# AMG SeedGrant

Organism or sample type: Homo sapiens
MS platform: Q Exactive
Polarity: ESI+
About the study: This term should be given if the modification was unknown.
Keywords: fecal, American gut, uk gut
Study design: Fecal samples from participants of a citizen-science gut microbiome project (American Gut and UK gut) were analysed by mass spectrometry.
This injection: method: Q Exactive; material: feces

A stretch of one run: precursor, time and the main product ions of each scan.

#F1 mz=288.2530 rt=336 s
88.0761:32 102.0552:1 106.0865:10 116.0711:2 120.0656:2 227.2000:17 242.2474:7 270.2426:1 288.2528:100

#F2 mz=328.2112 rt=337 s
89.0601:2 95.0862:2 109.1012:4 139.0389:10 149.0973:2 181.0493:36 183.1738:4 190.1673:2 199.0599:100 209.1171:17 293.1747:10 310.3109:3 328.2112:16

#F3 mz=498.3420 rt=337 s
89.0602:3 213.1637:2 245.1528:3 319.2416:4 337.2520:7 355.2628:100 373.2734:31 427.2836:16 445.2943:13 498.3435:7

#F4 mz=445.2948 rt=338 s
84.1060:2 89.0608:3 95.0862:4 105.0704:4 111.0802:2 133.0659:3 135.1169:3 147.1163:4 165.0907:14 187.1480:5 209.1335:3 213.1635:5 227.1781:3 241.1954:2 255.2108:5 286.7634:2 315.7831:3 319.2406:5 337.2523:16 355.2643:15 365.9524:2 409.2740:4 427.2839:100 436.4442:3 445.2942:38

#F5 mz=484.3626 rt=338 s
89.0599:2 101.0598:3 133.0856:3 367.2996:4 413.3044:100 431.3149:64 449.3307:3 484.3627:27

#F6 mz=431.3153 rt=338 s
81.0342:2 81.0706:2 95.0861:2 111.0445:2 129.0546:4 133.0648:59 135.1170:3 145.1013:2 159.1169:4 199.1485:2 201.1639:2 213.1633:4 215.1791:3 227.1800:3 241.1947:4 253.1955:3 254.2477:12 255.2099:4 279.1224:4 297.1332:14 305.2113:2 321.2577:2 337.2525:2 339.2682:4 367.2986:5 395.2935:10 413.3046:100 431.3164:32

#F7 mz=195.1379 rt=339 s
81.0704:3 83.0860:7 89.0602:5 93.0703:10 95.0859:32 107.0858:11 109.1014:100 111.0442:2 111.0807:34 121.1012:6 123.1168:10 125.0962:28 133.1011:3 135.0805:2 135.1169:8 137.0961:3 139.0753:36 149.1324:59 151.1481:26 153.0909:12 167.1429:51 177.1275:5 195.1377:37

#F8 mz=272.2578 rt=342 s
87.0445:25 100.0760:4 212.2370:42 224.2370:4 230.2464:3 236.2362:2 254.2475:55 255.1577:2 272.2580:100

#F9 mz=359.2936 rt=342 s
80.0257:2 81.0709:11 83.0326:2 89.0608:2 95.0860:18 107.0863:3 109.1019:11 121.1017:11 123.1171:6 135.1172:15 141.8713:2 149.1324:18 153.0912:3 158.0693:2 163.1485:10 177.1639:11 181.1222:5 189.1642:4 192.7936:2 195.1384:12 203.1798:3 209.1533:4 217.1939:4 226.2179:4 231.2133:3 235.1712:3 243.8726:3 249.1858:3 251.7759:3 263.2023:4 264.1253:3 283.1757:3 323.2737:12 341.2843:11 359.2937:100

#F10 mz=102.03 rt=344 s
79.0184:100 88.0236:66 97.0287:4

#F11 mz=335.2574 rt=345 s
81.0705:4 95.0859:4 109.1013:3 121.1012:4 135.1167:11 147.1167:2 161.1325:6 189.1633:2 201.1636:4 215.1791:9 217.1582:7 227.1786:8 281.2258:32 299.2363:100 317.2468:4 335.2581:4

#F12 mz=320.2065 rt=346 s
81.0704:24 123.1169:100 183.1378:19 243.1588:49

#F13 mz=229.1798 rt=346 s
81.0704:18 83.0860:2 85.1016:13 89.0602:5 95.0860:20 97.1017:1 103.0756:6 109.1015:5 123.1170:2 137.1324:6 142.9834:1 151.1492:1 155.1427:29 161.9450:1 164.9852:1 169.1223:1 173.1535:15 219.9841:1 229.1795:100

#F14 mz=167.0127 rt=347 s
84.9602:100 102.9706:23 107.0856:4 120.9810:9 121.1013:2 125.9640:3 125.9866:3 143.9971:8 149.0231:14 149.1321:2

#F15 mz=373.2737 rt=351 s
159.1168:3 199.1478:3 209.1324:2 213.1637:4 227.1433:2 227.1791:3 245.1531:4 254.2474:65 273.1832:2 319.2413:5 337.2523:8 355.2627:100 373.2716:20

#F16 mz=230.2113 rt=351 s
184.2057:4 202.2164:69 212.2007:26 230.2112:100

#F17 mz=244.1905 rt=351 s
83.0861:13 124.1203:3 174.1851:6 184.1695:100 198.1849:5 202.1800:17

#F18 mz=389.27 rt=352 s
145.1010:5 147.1167:13 149.1323:2 161.1330:2 165.1274:3 199.1483:2 213.1633:3 307.2415:6 317.2268:2 325.2522:72 335.2365:10 353.2471:28 371.2577:100 389.2682:8

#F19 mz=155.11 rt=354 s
83.0861:100 90.9482:11 109.1014:3 113.9639:75 131.9743:37

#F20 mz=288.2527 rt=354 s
88.0762:38 106.0866:100 184.1694:4 227.2003:19 270.2424:3 288.2530:49

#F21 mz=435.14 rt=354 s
98.9845:17 119.0856:2 369.0810:4 389.1074:13 394.1106:9 407.1181:23 412.1235:100 417.3346:5 430.1341:39

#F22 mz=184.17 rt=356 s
95.0499:1 96.0527:2 105.0338:54 106.0371:62 184.1694:100

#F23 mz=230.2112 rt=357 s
184.2057:4 202.2164:100 212.2007:36 230.2112:70

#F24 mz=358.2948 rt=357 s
85.0289:39 144.1021:1 197.1897:5 299.2213:10 358.2948:100

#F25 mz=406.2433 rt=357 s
79.0548:3 81.0705:2 93.0703:9 107.0858:16 121.1013:7 149.1324:100 167.1428:2 209.1535:5 269.1745:10 329.1953:29

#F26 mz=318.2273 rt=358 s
81.0704:13 83.0861:3 85.0653:9 95.0854:3 99.0808:17 107.0858:7 109.1017:5 121.1012:4 123.1170:7 135.1169:4 163.1479:59 181.1585:100 212.2008:36 241.1796:62

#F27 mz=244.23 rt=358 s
83.0860:3 87.0445:6 90.0917:3 184.1695:25 184.2056:12 202.1787:3 202.2164:100 226.2163:15 244.2269:87

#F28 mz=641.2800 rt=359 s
89.0601:3 133.0858:3 199.1483:11 259.1691:3 343.1310:67 401.1932:3 461.2142:4 521.2313:7 581.2556:20 641.2765:100

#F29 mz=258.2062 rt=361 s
86.0606:4 114.0552:4 198.1850:100 212.2005:15 216.1960:5 240.1958:12

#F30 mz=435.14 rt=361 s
98.9845:26 357.2789:3 369.0812:9 389.1075:22 394.1125:8 407.1183:44 412.1235:100 430.1341:35

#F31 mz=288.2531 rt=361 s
88.0763:2 106.0866:12 226.2164:100 246.2422:3 288.2530:19

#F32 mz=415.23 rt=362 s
79.0550:2 81.0704:5 91.0546:6 93.0704:6 95.0860:6 105.0701:6 107.0858:6 109.1016:3 119.0857:100 121.1010:3 133.0857:2 133.1012:14 135.0804:3 147.1166:10 175.1480:47 235.1688:11 295.1902:5 355.2126:2 355.2621:15

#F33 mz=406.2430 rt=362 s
79.0549:3 81.0705:2 93.0703:9 107.0858:15 121.1012:6 149.1324:100 167.1426:3 209.1534:6 269.1744:11 329.1951:34

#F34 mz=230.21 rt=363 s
184.2061:4 202.2163:100 212.2006:38 230.2119:79

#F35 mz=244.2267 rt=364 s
81.0704:2 83.0861:2 85.1018:5 95.0859:5 109.1014:5 183.1743:8 184.1695:5 184.2058:5 202.2163:27 222.9156:1 226.2158:14 227.2001:43 244.2270:100

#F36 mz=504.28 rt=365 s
81.0705:4 93.0704:3 95.0860:6 105.0702:5 107.0858:5 109.1010:3 119.0855:7 121.1013:6 131.0858:6 133.1011:7 145.1012:6 147.1168:19 149.1324:3 159.1169:4 169.1010:3 185.1320:5 187.1479:23 191.1059:2 201.1274:4 201.1637:5 205.1592:3 211.1483:10 229.1584:22 247.1690:100 265.1791:8 289.1803:3 307.1902:32 325.2004:8 367.2112:30 427.2319:37 487.2534:9 504.2813:3

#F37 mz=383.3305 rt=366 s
81.0703:3 83.0861:2 95.0858:4 107.0858:3 109.1013:8 119.0857:2 121.1014:4 123.1169:3 127.1119:18 135.1169:5 147.1168:5 149.1324:4 159.1166:2 161.1326:6 163.1482:5 175.1475:5 187.1480:3 189.1634:9 201.1631:7 203.1796:6 213.1638:2 215.1788:9 227.1792:2 229.1960:4 241.1950:3 243.2110:2 253.1953:2 255.2108:6 257.2269:3 273.2215:3 285.2566:2 297.2574:3 301.2506:2 355.3369:3 365.3195:30 383.3305:100

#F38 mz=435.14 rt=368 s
98.9846:100 178.1672:2 369.0835:8 375.2122:2 389.1064:22 394.1127:9 407.1172:46 412.1236:83 430.1324:33

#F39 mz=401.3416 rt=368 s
81.0704:7 95.0860:5 107.0858:6 109.1016:10 119.0856:4 121.1011:5 127.1118:26 133.0608:24 133.1014:6 134.0640:6 135.1169:7 147.1165:6 149.1323:5 161.1319:8 163.1479:4 175.1481:7 177.1637:5 187.1480:4 189.1638:10 201.1645:8 203.1794:12 215.1786:9 229.1939:2 241.1949:2 243.2097:4 255.2109:9 269.2290:4 273.2204:4 283.2416:2 297.2571:5 365.3197:40 383.3303:100 401.3406:23

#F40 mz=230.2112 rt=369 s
184.2062:4 202.2164:100 212.2007:33 230.2114:85
